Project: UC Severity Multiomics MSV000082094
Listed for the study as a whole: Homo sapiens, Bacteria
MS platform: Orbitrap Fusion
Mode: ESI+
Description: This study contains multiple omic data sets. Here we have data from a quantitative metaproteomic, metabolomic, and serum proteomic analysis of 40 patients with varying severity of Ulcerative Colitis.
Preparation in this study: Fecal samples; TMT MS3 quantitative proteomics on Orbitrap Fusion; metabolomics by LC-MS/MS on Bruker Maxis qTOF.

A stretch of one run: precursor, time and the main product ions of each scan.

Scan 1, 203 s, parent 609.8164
mz = [110.0699, 133.0847, 138.0645, 156.0741, 167.1168, 169.0966, 178.1319, 187.0912, 198.0974, 201.1217, 206.1217, 223.1540, 224.1558, 229.1469, 234.1192, 251.1476, 252.1523, 253.1646, 255.1413, 268.1638, 297.1584, 298.1300, 326.2154, 370.2199, 423.2370, 424.2304, 452.2010, 456.2341, 546.2493, 547.2482, 547.2772, 548.2752, 549.3084, 600.8098, 607.3064, 608.3060]
I = [9, 3, 3, 33, 2, 2, 3, 2, 2, 4, 2, 81, 7, 3, 2, 100, 17, 2, 7, 2, 2, 3, 2, 2, 16, 6, 2, 2, 3, 2, 2, 5, 3, 2, 2, 3]

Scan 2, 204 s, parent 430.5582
mz = [110.0705, 120.0806, 129.1011, 130.0464, 141.0981, 142.1038, 156.0759, 166.0581, 169.0960, 181.1044, 186.0833, 188.0691, 192.0766, 193.0784, 209.1018, 210.1021, 211.1480, 223.1547, 229.1508, 245.1818, 251.1414, 255.1437, 268.1628, 269.1682, 270.1413, 280.1387, 282.1831, 285.1635, 298.1377, 322.1852, 323.1861, 326.1839, 376.1963, 377.2001, 423.2301, 424.2286]
I = [30, 82, 10, 11, 10, 8, 98, 14, 36, 19, 7, 8, 11, 8, 100, 10, 8, 16, 9, 9, 7, 34, 11, 8, 10, 8, 8, 8, 10, 89, 13, 21, 20, 8, 29, 11]

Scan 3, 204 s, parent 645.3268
mz = [110.0690, 128.0674, 148.0619, 156.0768, 166.0595, 166.0841, 174.1217, 181.1138, 186.1676, 189.1233, 202.0743, 205.0774, 209.1005, 213.1595, 215.1475, 223.1601, 227.0757, 245.1152, 251.1469, 255.1458, 258.1052, 262.0972, 279.1690, 306.1588, 310.1828, 322.1851, 323.1897, 327.1531, 382.1615, 400.2183, 418.2322, 421.1712, 423.2336, 426.2021, 452.2391, 514.3225]
I = [13, 5, 6, 26, 9, 7, 5, 5, 5, 6, 5, 9, 100, 6, 6, 8, 5, 5, 10, 11, 8, 13, 9, 5, 5, 62, 8, 5, 5, 5, 5, 5, 14, 5, 5, 5]

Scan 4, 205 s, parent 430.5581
mz = [102.0559, 110.0717, 120.0804, 121.0838, 136.0854, 141.1012, 156.0769, 157.0781, 166.0626, 169.0975, 176.1063, 181.1072, 186.0913, 192.0773, 199.1078, 209.1026, 210.1058, 212.1178, 221.1307, 223.1542, 227.1141, 231.1132, 237.1358, 251.1503, 255.1454, 268.1664, 270.1457, 298.1407, 322.1870, 323.1891, 326.1804, 376.1978, 411.2235, 419.2413, 423.2334, 424.2410]
I = [9, 32, 64, 7, 6, 15, 100, 8, 8, 25, 8, 23, 7, 16, 8, 96, 8, 4, 8, 5, 4, 5, 6, 9, 37, 8, 11, 8, 67, 12, 13, 17, 6, 5, 39, 10]

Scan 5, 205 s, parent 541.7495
mz = [104.0526, 110.0718, 120.0808, 132.1029, 156.0742, 181.1077, 183.1472, 184.1070, 185.1616, 186.0847, 189.1223, 192.0763, 201.1209, 203.1005, 203.1379, 209.1029, 211.1453, 212.1030, 213.1036, 238.1169, 243.1364, 244.0913, 266.1196, 283.1421, 284.1205, 308.1714, 309.1750, 317.1797, 351.1959, 383.6638, 397.2076, 398.2004, 414.2392, 484.7350, 538.2247, 539.2295]
I = [13, 15, 53, 35, 42, 19, 19, 23, 12, 14, 15, 16, 13, 83, 67, 100, 14, 89, 17, 45, 14, 12, 15, 36, 15, 28, 14, 14, 16, 11, 54, 14, 20, 12, 67, 23]

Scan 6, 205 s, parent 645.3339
mz = [110.0694, 120.0769, 148.0574, 156.0765, 166.0596, 166.0849, 169.0932, 186.1227, 191.1027, 192.0760, 209.1027, 210.1044, 215.1365, 251.1457, 255.1455, 258.1121, 279.1696, 280.1577, 294.1906, 311.1858, 322.1854, 323.1873, 347.1167, 366.2436, 367.1316, 386.6805, 387.1986, 423.2293, 424.2309, 445.2544, 524.2900, 528.2477, 610.3214, 620.3160, 628.2062, 645.3417]
I = [4, 4, 3, 19, 5, 3, 4, 7, 3, 14, 95, 15, 4, 10, 5, 3, 7, 4, 4, 3, 100, 23, 4, 5, 4, 3, 3, 12, 4, 3, 4, 4, 3, 3, 3, 13]

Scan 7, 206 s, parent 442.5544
mz = [84.0839, 110.0725, 120.0812, 121.0829, 129.1032, 130.1071, 136.0756, 144.0791, 156.0759, 157.0804, 162.0911, 168.1170, 171.1105, 175.1090, 181.0963, 185.1293, 199.1081, 200.1025, 206.1120, 207.1110, 208.1133, 210.1166, 212.1365, 214.1137, 215.1337, 230.1471, 231.1487, 235.1131, 237.1223, 253.1278, 254.1316, 256.1242, 265.1186, 269.1597, 282.1422, 400.1973]
I = [4, 10, 38, 5, 12, 5, 5, 8, 43, 5, 20, 4, 16, 4, 5, 3, 6, 5, 3, 100, 18, 4, 5, 3, 3, 11, 5, 18, 9, 39, 6, 4, 6, 3, 5, 4]

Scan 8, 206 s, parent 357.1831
mz = [84.0428, 102.0523, 103.0536, 110.0700, 111.0697, 116.0719, 120.0788, 121.0800, 136.0784, 138.0627, 141.1010, 149.0613, 155.1189, 166.0854, 167.0923, 169.0943, 173.0877, 178.1331, 179.1334, 200.1362, 201.1213, 206.1285, 211.1415, 213.1291, 217.1278, 223.1532, 224.1538, 225.1595, 231.1083, 232.1079, 234.1200, 251.1471, 252.1488, 277.1291, 298.1360, 306.1553]
I = [8, 3, 3, 66, 6, 4, 71, 7, 3, 3, 9, 3, 3, 30, 5, 6, 3, 26, 8, 4, 19, 7, 5, 3, 3, 100, 9, 4, 3, 3, 7, 68, 9, 3, 6, 3]

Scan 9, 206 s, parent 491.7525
mz = [102.0534, 110.0717, 120.0805, 129.1002, 136.0759, 138.0666, 141.1013, 169.0930, 183.1517, 186.0898, 187.0699, 187.1063, 188.1093, 199.1093, 200.1363, 201.1212, 206.1293, 211.1439, 223.1522, 224.1539, 227.1032, 229.1124, 237.1232, 249.1202, 251.1474, 252.1496, 279.1818, 288.1585, 298.1357, 342.1435, 343.1654, 354.1652, 413.2442, 417.2145, 419.2387, 445.2054]
I = [2, 4, 12, 3, 2, 2, 2, 4, 2, 2, 2, 100, 9, 5, 3, 6, 2, 2, 20, 3, 7, 3, 2, 3, 20, 4, 2, 6, 11, 2, 3, 2, 2, 2, 3, 4]

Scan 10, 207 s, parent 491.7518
mz = [86.0967, 110.0700, 120.0792, 129.1009, 132.0823, 138.0674, 141.1039, 156.0734, 169.0932, 171.1105, 173.1296, 178.1320, 181.0948, 186.1230, 187.1062, 188.0696, 188.1104, 200.1392, 201.1237, 205.0946, 209.0999, 211.1415, 213.1239, 215.1366, 223.1540, 227.0991, 251.1472, 252.1516, 283.1473, 288.1520, 298.1335, 306.1383, 340.1856, 417.2097, 419.2378, 445.2066]
I = [3, 14, 14, 7, 3, 4, 4, 3, 5, 3, 3, 4, 2, 6, 100, 4, 12, 3, 3, 3, 3, 5, 3, 6, 24, 4, 25, 4, 3, 6, 10, 6, 4, 5, 4, 6]

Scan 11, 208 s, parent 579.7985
mz = [110.0706, 111.0767, 116.0701, 129.0977, 146.0413, 166.0939, 185.1560, 195.1086, 199.1789, 200.1781, 201.1263, 213.1177, 215.1376, 216.1402, 223.0631, 229.1067, 251.1447, 257.1365, 258.1478, 279.1746, 280.1402, 285.1295, 294.1755, 301.1218, 312.1900, 313.1957, 322.1972, 332.1191, 344.1187, 360.1386, 371.2449, 411.2201, 435.1583, 488.7511, 492.1394, 579.7995]
I = [17, 9, 6, 9, 7, 6, 7, 7, 7, 6, 10, 8, 46, 7, 6, 6, 6, 20, 7, 8, 7, 31, 6, 8, 100, 14, 6, 9, 6, 7, 7, 10, 8, 10, 6, 17]

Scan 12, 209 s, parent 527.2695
mz = [102.0553, 120.0797, 166.0835, 169.0946, 181.1055, 185.1656, 187.1053, 188.1068, 189.1125, 191.1194, 192.0766, 207.1094, 209.0998, 210.1027, 235.1055, 249.1195, 250.1222, 251.1467, 253.1145, 254.1218, 277.1134, 278.1201, 288.1537, 294.1885, 298.1377, 322.1832, 323.1906, 346.1338, 360.1502, 364.1455, 376.1926, 378.1581, 382.1544, 417.1974, 445.2068, 490.2742]
I = [1, 13, 5, 3, 2, 1, 100, 9, 2, 2, 2, 1, 19, 2, 3, 19, 1, 2, 16, 3, 14, 2, 4, 2, 6, 25, 4, 2, 1, 6, 3, 1, 2, 1, 3, 2]

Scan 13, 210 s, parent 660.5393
mz = [102.0554, 156.0762, 173.1257, 181.0564, 185.0566, 187.1063, 198.0892, 199.0706, 201.1199, 203.0998, 216.0983, 217.0996, 226.0801, 227.0627, 227.1727, 229.1131, 231.0990, 244.0898, 245.0723, 245.0940, 263.1060, 277.1187, 281.1128, 286.1760, 287.1776, 298.1404, 312.1552, 326.1351, 340.1548, 343.1571, 350.1425, 369.2156, 378.1628, 387.2217, 546.2358, 546.2716]
I = [14, 56, 14, 13, 17, 9, 8, 21, 22, 24, 61, 8, 23, 9, 8, 10, 18, 100, 8, 16, 15, 9, 20, 72, 13, 12, 13, 10, 10, 17, 14, 13, 9, 8, 9, 8]

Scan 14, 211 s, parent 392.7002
mz = [86.0983, 101.0691, 102.0560, 103.0543, 110.0707, 120.0796, 129.1020, 136.0871, 141.0984, 149.0217, 149.0592, 155.1163, 156.0773, 166.0585, 166.0835, 169.0974, 181.1058, 192.0741, 201.1219, 209.1013, 210.1067, 211.1443, 223.1531, 231.1142, 233.1383, 235.1156, 251.1513, 277.1173, 279.1412, 282.1772, 298.1325, 304.1729, 322.1829, 323.1865, 376.1961, 391.1637]
I = [3, 3, 6, 6, 12, 66, 7, 4, 4, 6, 4, 4, 4, 8, 35, 8, 19, 23, 5, 100, 6, 4, 4, 11, 5, 5, 6, 4, 12, 5, 6, 7, 51, 5, 14, 4]

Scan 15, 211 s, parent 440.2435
mz = [86.0969, 87.1046, 110.0717, 111.0731, 120.0790, 129.1018, 131.0805, 155.0907, 156.0767, 157.1312, 159.0740, 160.0758, 166.0611, 173.1265, 175.0704, 181.1027, 183.1521, 185.1259, 185.1664, 192.0789, 199.1727, 201.1213, 206.1184, 207.1100, 209.1025, 215.1366, 216.1398, 229.1526, 237.0974, 251.1459, 253.1281, 261.1599, 266.1604, 326.2047, 348.1616, 425.2236]
I = [16, 7, 84, 7, 8, 15, 73, 7, 17, 26, 38, 8, 8, 7, 8, 19, 7, 12, 7, 6, 7, 10, 7, 18, 16, 100, 22, 7, 12, 17, 13, 7, 12, 8, 9, 12]

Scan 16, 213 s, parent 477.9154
mz = [102.0547, 110.0691, 120.0788, 121.0804, 129.1034, 141.1016, 143.1167, 166.0557, 169.0950, 209.1012, 219.1498, 227.1135, 229.1100, 237.1023, 237.1337, 262.1309, 263.1349, 268.1596, 270.1447, 280.1365, 281.1395, 285.1892, 298.1379, 326.1817, 336.1660, 365.2291, 369.2200, 377.2267, 378.2246, 393.2222, 394.2182, 397.2160, 405.2238, 419.2311, 423.2331, 448.2337]
I = [17, 79, 65, 8, 9, 11, 18, 9, 35, 23, 14, 89, 12, 9, 20, 16, 12, 12, 11, 100, 22, 9, 19, 16, 9, 10, 8, 12, 9, 68, 19, 20, 12, 9, 10, 10]

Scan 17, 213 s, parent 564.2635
mz = [120.0821, 129.1017, 136.0746, 166.0848, 181.0582, 187.1051, 188.1113, 199.0679, 217.0787, 217.1127, 226.1529, 227.1552, 235.1440, 237.1228, 245.0734, 246.0772, 247.1020, 265.1155, 277.1142, 280.1363, 295.1244, 300.1123, 318.1283, 328.1100, 329.1097, 346.1202, 355.1923, 393.2233, 423.2213, 463.1807, 491.1711, 492.1745, 509.1839, 520.2730, 521.2776, 522.2773]
I = [11, 30, 24, 18, 19, 62, 7, 15, 100, 7, 75, 14, 9, 32, 90, 15, 7, 17, 16, 19, 7, 7, 7, 43, 10, 43, 29, 10, 15, 8, 21, 7, 9, 93, 30, 6]

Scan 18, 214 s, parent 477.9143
mz = [110.0716, 120.0807, 129.0990, 141.1018, 143.1133, 166.0572, 169.0959, 173.1260, 177.9998, 186.0833, 187.1060, 199.1082, 201.0896, 209.0987, 219.1456, 227.1113, 228.1147, 229.1152, 229.1500, 237.1318, 240.1694, 248.1403, 249.1227, 270.1457, 280.1387, 281.1441, 326.1826, 349.2113, 350.1731, 379.2110, 393.2171, 394.2213, 397.2121, 405.2020, 415.2362, 476.2524]
I = [64, 77, 10, 11, 10, 11, 27, 12, 9, 10, 11, 12, 11, 19, 11, 74, 18, 16, 9, 9, 9, 9, 17, 11, 100, 16, 19, 9, 14, 17, 45, 20, 13, 12, 9, 12]

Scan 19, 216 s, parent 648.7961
mz = [102.0550, 129.0647, 136.0756, 177.1116, 185.0954, 187.0684, 221.0930, 229.1523, 230.1118, 258.1061, 259.1075, 265.1120, 274.1537, 292.1328, 293.1111, 306.1545, 350.1327, 386.1630, 393.1717, 399.2305, 403.1552, 421.1653, 422.1717, 432.1808, 435.2000, 436.2009, 460.1657, 470.2661, 478.1835, 479.1943, 548.2839, 549.2352, 550.2270, 619.3217, 620.3135, 648.7921]
I = [29, 41, 30, 10, 8, 21, 13, 89, 16, 100, 16, 10, 8, 12, 15, 35, 17, 11, 27, 10, 15, 24, 13, 8, 21, 18, 7, 8, 21, 9, 26, 12, 8, 37, 11, 18]

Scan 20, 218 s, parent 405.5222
mz = [83.0579, 103.0558, 105.0656, 110.0702, 111.0738, 120.0789, 121.0831, 128.1027, 129.1022, 136.0728, 156.0758, 166.0589, 166.0841, 177.0901, 195.0855, 196.1318, 197.1023, 201.1107, 207.1228, 212.1191, 215.1375, 216.0952, 217.1284, 218.1270, 225.0977, 235.1131, 245.1836, 249.1202, 257.1359, 258.1400, 285.1402, 287.1891, 316.1466, 371.1666, 382.1810, 400.1669]
I = [7, 13, 9, 90, 13, 100, 23, 19, 10, 16, 12, 11, 9, 13, 10, 8, 7, 10, 27, 9, 11, 9, 7, 7, 11, 35, 15, 8, 16, 7, 11, 18, 7, 8, 14, 12]

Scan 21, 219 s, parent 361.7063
mz = [84.0788, 86.0952, 110.0684, 120.0790, 126.0926, 128.1056, 129.1016, 139.0980, 157.0951, 159.0896, 166.0570, 173.1259, 183.1062, 184.1054, 189.0883, 197.1588, 198.1178, 199.1761, 201.1274, 202.0929, 209.0884, 217.0962, 226.1180, 230.1463, 244.1264, 245.1222, 269.1075, 279.1666, 293.1038, 294.1792, 304.1646, 307.1471, 309.6985, 346.1789, 357.1568, 357.2033]
I = [10, 6, 7, 32, 6, 18, 55, 5, 6, 5, 7, 100, 7, 9, 6, 6, 6, 7, 13, 6, 39, 7, 40, 5, 35, 7, 6, 9, 6, 16, 12, 6, 6, 7, 6, 7]

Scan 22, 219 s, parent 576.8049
mz = [101.0720, 136.0750, 141.1026, 165.0507, 169.0994, 173.1282, 185.1618, 187.1112, 187.1442, 188.0823, 189.1214, 192.0774, 209.1040, 213.1201, 215.1390, 231.1102, 249.1238, 251.1599, 270.1454, 280.0705, 286.1750, 287.1831, 290.1469, 298.1394, 322.1855, 328.2208, 329.1454, 342.2137, 352.1101, 394.1860, 417.2081, 428.2445, 463.2286, 489.3052, 528.2478, 575.2669]
I = [10, 14, 28, 7, 50, 10, 8, 14, 7, 7, 13, 9, 14, 9, 16, 7, 8, 8, 6, 6, 100, 11, 7, 19, 44, 7, 7, 7, 7, 12, 9, 8, 12, 7, 8, 7]

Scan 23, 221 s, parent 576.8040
mz = [120.0831, 136.0813, 141.1011, 166.0840, 169.0974, 185.0903, 186.0928, 187.1071, 187.1445, 189.1215, 201.1218, 209.1012, 210.1030, 215.1385, 223.1467, 229.1204, 229.1519, 282.1881, 286.1732, 287.1778, 289.2113, 312.1904, 314.1700, 315.1629, 322.1869, 323.1914, 324.1893, 355.2434, 362.2068, 387.2284, 411.2192, 419.2457, 434.2251, 490.2884, 528.2468, 546.2649]
I = [13, 4, 10, 3, 24, 3, 4, 7, 3, 7, 4, 21, 4, 9, 3, 6, 8, 5, 100, 12, 3, 4, 4, 7, 23, 3, 5, 3, 3, 3, 5, 4, 4, 3, 6, 6]

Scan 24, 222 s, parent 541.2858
mz = [110.0719, 118.0858, 120.0798, 121.0830, 141.1008, 169.0941, 170.0944, 171.1104, 185.0905, 187.1075, 189.1200, 199.1053, 201.0883, 201.1251, 207.1131, 215.1354, 223.1526, 224.1579, 229.1232, 229.1503, 230.1522, 231.1091, 251.1478, 252.1490, 271.1483, 286.1720, 287.1765, 298.1355, 316.1822, 353.2017, 386.1769, 387.2193, 419.2366, 445.2051, 446.2210, 528.2356]
I = [8, 8, 15, 4, 17, 42, 3, 4, 5, 3, 7, 5, 3, 3, 4, 6, 27, 5, 4, 22, 5, 3, 42, 4, 3, 100, 17, 12, 27, 3, 3, 6, 4, 8, 3, 10]

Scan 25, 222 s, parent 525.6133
mz = [86.0956, 110.0704, 111.0715, 120.0790, 130.0620, 131.0804, 143.1212, 147.1121, 156.0762, 157.0777, 169.0921, 185.1670, 186.1668, 187.1427, 188.1463, 203.1144, 213.1611, 215.1368, 221.1262, 223.1472, 244.0949, 251.1476, 255.1451, 265.1226, 268.1662, 273.1326, 280.1368, 281.1447, 298.1384, 301.1315, 310.0419, 326.1644, 393.2235, 423.2315, 494.2785, 509.2006]
I = [14, 27, 10, 16, 10, 8, 9, 8, 41, 12, 17, 7, 12, 100, 11, 9, 20, 36, 11, 8, 8, 14, 26, 7, 12, 9, 35, 12, 10, 17, 8, 13, 11, 45, 9, 9]

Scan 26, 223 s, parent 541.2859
mz = [110.0724, 118.0866, 120.0818, 141.1015, 169.0955, 171.1135, 187.1071, 189.1228, 201.1146, 211.1441, 223.1516, 224.1553, 229.1188, 229.1511, 231.1079, 240.1674, 244.1281, 249.1225, 251.1474, 259.1073, 268.1708, 270.1497, 277.1176, 286.1724, 287.1739, 298.1395, 299.1393, 316.1852, 371.2027, 387.2208, 399.1920, 417.2080, 419.2369, 445.2054, 446.2071, 528.2416]
I = [10, 4, 8, 19, 43, 3, 4, 10, 4, 2, 18, 4, 2, 4, 3, 3, 3, 5, 37, 4, 4, 3, 3, 100, 18, 11, 3, 9, 3, 3, 3, 4, 4, 5, 4, 11]

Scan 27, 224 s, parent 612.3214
mz = [86.0998, 88.0430, 104.0516, 111.0679, 120.0789, 121.0845, 129.1018, 136.0747, 141.1019, 159.0913, 159.1090, 166.0556, 169.0949, 173.1212, 183.1505, 187.1431, 201.1195, 225.0714, 231.1102, 237.1198, 246.1354, 252.1567, 265.1095, 272.1628, 280.1396, 286.1728, 287.1781, 293.1753, 301.1172, 330.1867, 344.1835, 370.1706, 393.2196, 523.2842, 528.2413, 610.3340]
I = [6, 5, 5, 5, 11, 5, 10, 9, 10, 8, 9, 7, 21, 7, 5, 7, 31, 5, 9, 8, 6, 5, 7, 6, 21, 100, 8, 6, 7, 8, 6, 5, 13, 6, 12, 8]

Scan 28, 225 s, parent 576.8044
mz = [118.0852, 120.0798, 121.0825, 141.1008, 169.0955, 170.0983, 189.1209, 192.0714, 199.1019, 209.0998, 210.1037, 215.1381, 251.1458, 268.1619, 270.1392, 286.1725, 287.1753, 288.1806, 298.1379, 322.1829, 323.1858, 360.1476, 376.1880, 378.1642, 387.2174, 388.2188, 411.2229, 417.2088, 425.2059, 434.2141, 445.1984, 490.2699, 518.2549, 528.2401, 546.2472, 567.7975]
I = [2, 5, 2, 11, 30, 3, 4, 2, 1, 16, 2, 2, 2, 2, 1, 100, 15, 2, 5, 30, 7, 1, 2, 1, 5, 2, 2, 1, 2, 2, 3, 3, 2, 5, 4, 2]

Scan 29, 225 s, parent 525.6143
mz = [86.0932, 110.0716, 120.0790, 129.1022, 141.0979, 142.1202, 156.0749, 157.0563, 169.0959, 169.1391, 173.1283, 187.1432, 209.0998, 212.1183, 215.1367, 223.1528, 224.1557, 229.1556, 249.1213, 251.1500, 255.1414, 268.1681, 270.1436, 280.1368, 281.1409, 286.1721, 298.1332, 322.1850, 326.1749, 365.2238, 369.2079, 393.2228, 423.2322, 424.2339, 466.2713, 494.2740]
I = [5, 26, 16, 5, 8, 7, 41, 5, 11, 4, 5, 100, 8, 5, 28, 6, 5, 6, 5, 11, 12, 7, 10, 44, 8, 5, 9, 7, 7, 6, 5, 16, 48, 19, 9, 9]

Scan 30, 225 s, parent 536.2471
mz = [101.0720, 110.0720, 120.0799, 129.0969, 130.0476, 132.0984, 136.0741, 156.0748, 162.0880, 166.0605, 166.0842, 174.0863, 180.0975, 192.0995, 193.0940, 198.0780, 201.0841, 202.0805, 207.1140, 215.1274, 217.1296, 218.1115, 235.1145, 236.1161, 237.1213, 238.1220, 245.1316, 254.1167, 265.1161, 283.1429, 284.1400, 285.1282, 382.1880, 439.6923, 497.2138, 499.2200]
I = [6, 13, 14, 4, 7, 3, 25, 4, 3, 5, 3, 3, 3, 10, 4, 3, 7, 3, 9, 3, 4, 10, 16, 3, 100, 13, 3, 3, 25, 7, 3, 8, 4, 3, 4, 4]

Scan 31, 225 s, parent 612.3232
mz = [102.0555, 110.0705, 120.0793, 141.1016, 156.1085, 169.0956, 173.1253, 183.0780, 186.0723, 189.1227, 199.0838, 201.1324, 207.1084, 215.1398, 227.1043, 229.1506, 230.1013, 270.1398, 280.1356, 281.1468, 283.1478, 286.1720, 287.1768, 288.1715, 295.1838, 336.1749, 371.2348, 387.2193, 393.2201, 394.2278, 504.2737, 517.7557, 528.2535, 529.2492, 546.2330, 546.2708]
I = [5, 5, 7, 15, 3, 24, 4, 4, 5, 15, 3, 4, 3, 6, 4, 6, 3, 4, 14, 4, 4, 100, 13, 4, 4, 4, 3, 4, 27, 3, 4, 4, 4, 4, 7, 4]

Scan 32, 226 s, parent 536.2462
mz = [84.0436, 110.0730, 120.0796, 129.0997, 130.0486, 136.0741, 147.0769, 159.0941, 173.1310, 174.0848, 177.1111, 180.1016, 192.1015, 193.0959, 195.0861, 196.0923, 199.1086, 201.0835, 201.1212, 207.1238, 213.0984, 216.1175, 217.1294, 218.1168, 235.1198, 237.1218, 238.1268, 258.1075, 265.1176, 282.1114, 283.1501, 286.1399, 301.1487, 311.1413, 353.1667, 499.2239]
I = [4, 21, 15, 5, 8, 18, 7, 4, 5, 5, 5, 4, 8, 8, 8, 5, 4, 4, 7, 6, 5, 4, 4, 6, 9, 100, 11, 6, 11, 4, 6, 6, 5, 7, 4, 6]

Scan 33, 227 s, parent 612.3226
mz = [91.0598, 109.0637, 120.0806, 141.1057, 162.0757, 169.0943, 170.0979, 187.1061, 189.1217, 215.1375, 221.1306, 229.1548, 230.1156, 237.1166, 239.0802, 249.1212, 268.1653, 270.1509, 280.1410, 283.1541, 285.1507, 286.1725, 287.1750, 288.1768, 298.1399, 360.1524, 365.2266, 384.2228, 387.2205, 393.2227, 394.2209, 528.2453, 546.2445, 562.2947, 603.3214, 612.3183]
I = [2, 2, 3, 3, 2, 11, 4, 3, 9, 2, 2, 5, 2, 2, 2, 2, 3, 2, 21, 2, 3, 100, 17, 3, 2, 2, 6, 3, 9, 20, 3, 3, 2, 2, 2, 2]

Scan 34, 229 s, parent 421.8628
mz = [110.0711, 120.0795, 122.0608, 129.0993, 134.0532, 136.0726, 156.0739, 157.0759, 174.0907, 176.1053, 179.0901, 180.0996, 181.1047, 192.0985, 201.1201, 207.1248, 210.0600, 212.0750, 217.1324, 225.0944, 235.1109, 237.1192, 238.1200, 243.1045, 257.1368, 258.1369, 265.1174, 283.1404, 285.1364, 299.1007, 299.1396, 301.1523, 302.1557, 356.1839, 378.1711, 400.1502]
I = [19, 10, 7, 3, 3, 19, 23, 7, 4, 3, 5, 100, 9, 9, 3, 5, 2, 5, 4, 6, 14, 29, 3, 10, 3, 2, 3, 11, 7, 8, 3, 53, 9, 3, 3, 4]

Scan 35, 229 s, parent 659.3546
mz = [120.0794, 147.0732, 157.1329, 175.0673, 186.1191, 187.1136, 205.0750, 215.1333, 217.1113, 228.0958, 229.1028, 229.1532, 230.1580, 237.1124, 242.1474, 246.1091, 272.1613, 275.1724, 280.1690, 288.1093, 318.1628, 333.1388, 376.2199, 389.1999, 390.2179, 416.2244, 419.2217, 455.2808, 510.2845, 531.2347, 544.2726, 559.3159, 584.7843, 656.3807, 657.3948, 659.3497]
I = [13, 7, 6, 18, 6, 5, 6, 6, 11, 35, 6, 100, 15, 6, 9, 9, 21, 6, 6, 10, 9, 51, 6, 6, 6, 7, 9, 7, 6, 7, 5, 9, 6, 10, 9, 23]

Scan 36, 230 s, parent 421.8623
mz = [110.0706, 120.0821, 122.0605, 136.0740, 137.0758, 156.0754, 166.0572, 174.0859, 176.1060, 179.0920, 180.1004, 181.1049, 192.1017, 193.0983, 207.1193, 219.1094, 225.0937, 226.0987, 235.1216, 237.1219, 238.1217, 242.1297, 243.1064, 257.1344, 265.1183, 283.1450, 285.1312, 299.1093, 299.1381, 301.1522, 302.1564, 303.1637, 356.1931, 364.1677, 378.1726, 400.1566]
I = [9, 1, 6, 7, 1, 9, 2, 2, 1, 2, 100, 7, 4, 1, 3, 2, 3, 1, 4, 12, 2, 1, 4, 2, 1, 3, 3, 1, 2, 51, 9, 3, 1, 1, 1, 3]

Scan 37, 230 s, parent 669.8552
mz = [115.0394, 147.1096, 156.0809, 159.1134, 171.1148, 185.0921, 187.1059, 187.1477, 188.1082, 188.1511, 199.1055, 215.1387, 227.0855, 245.1140, 249.1183, 251.1430, 263.1396, 288.1552, 289.1541, 314.1460, 343.1981, 366.1479, 373.2397, 393.2182, 408.1186, 473.2368, 490.7484, 494.2733, 521.2820, 527.8090, 567.7883, 576.7966, 588.2004, 607.3517, 608.3691, 613.1690]
I = [2, 2, 2, 2, 2, 2, 100, 2, 12, 3, 2, 3, 2, 2, 2, 2, 3, 6, 2, 2, 7, 2, 2, 2, 2, 2, 2, 2, 2, 2, 2, 2, 2, 10, 4, 2]

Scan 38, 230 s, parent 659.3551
mz = [175.0686, 175.1191, 185.1619, 187.1502, 199.1042, 215.1362, 228.0967, 228.1275, 229.1517, 245.1274, 246.1052, 258.1059, 272.1595, 315.1212, 333.1378, 376.2290, 377.2183, 412.1775, 419.2263, 421.1695, 422.1760, 458.1934, 460.1693, 471.7529, 478.1825, 484.1143, 493.7929, 505.2534, 531.3080, 562.2906, 563.3173, 600.2562, 656.3761, 656.4628, 657.3261, 659.3483]
I = [15, 5, 5, 7, 9, 7, 22, 5, 100, 6, 12, 15, 15, 9, 44, 9, 7, 8, 14, 11, 7, 7, 8, 5, 6, 6, 6, 5, 6, 5, 6, 6, 10, 7, 8, 12]

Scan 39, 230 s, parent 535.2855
mz = [74.0591, 84.0820, 110.0715, 120.0792, 130.0464, 136.0757, 138.0868, 166.0867, 167.0878, 170.0609, 180.0957, 183.1098, 187.1450, 195.1292, 199.1028, 201.1219, 207.1115, 215.1358, 227.1748, 229.1155, 229.1533, 245.1258, 251.1503, 277.1162, 278.1274, 280.1361, 283.1417, 284.1476, 298.1323, 300.1602, 320.1735, 393.2265, 446.2144, 464.2138, 485.2498, 494.2700]
I = [8, 9, 26, 50, 10, 35, 9, 47, 13, 12, 8, 11, 100, 7, 12, 9, 15, 35, 24, 17, 26, 9, 10, 14, 13, 23, 26, 11, 7, 7, 7, 25, 8, 8, 7, 8]

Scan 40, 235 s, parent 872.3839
mz = [211.0562, 426.0526, 512.7811, 558.2712, 681.3250, 780.9229, 807.1116, 829.5453, 843.6047, 852.4037, 852.9133, 861.1494, 861.6646, 861.8414, 862.1367, 862.3932, 864.7245, 869.3498, 869.6287, 870.1317, 872.3802]
I = [2, 1, 2, 1, 1, 2, 1, 1, 1, 2, 1, 1, 2, 2, 2, 1, 2, 1, 2, 2, 100]
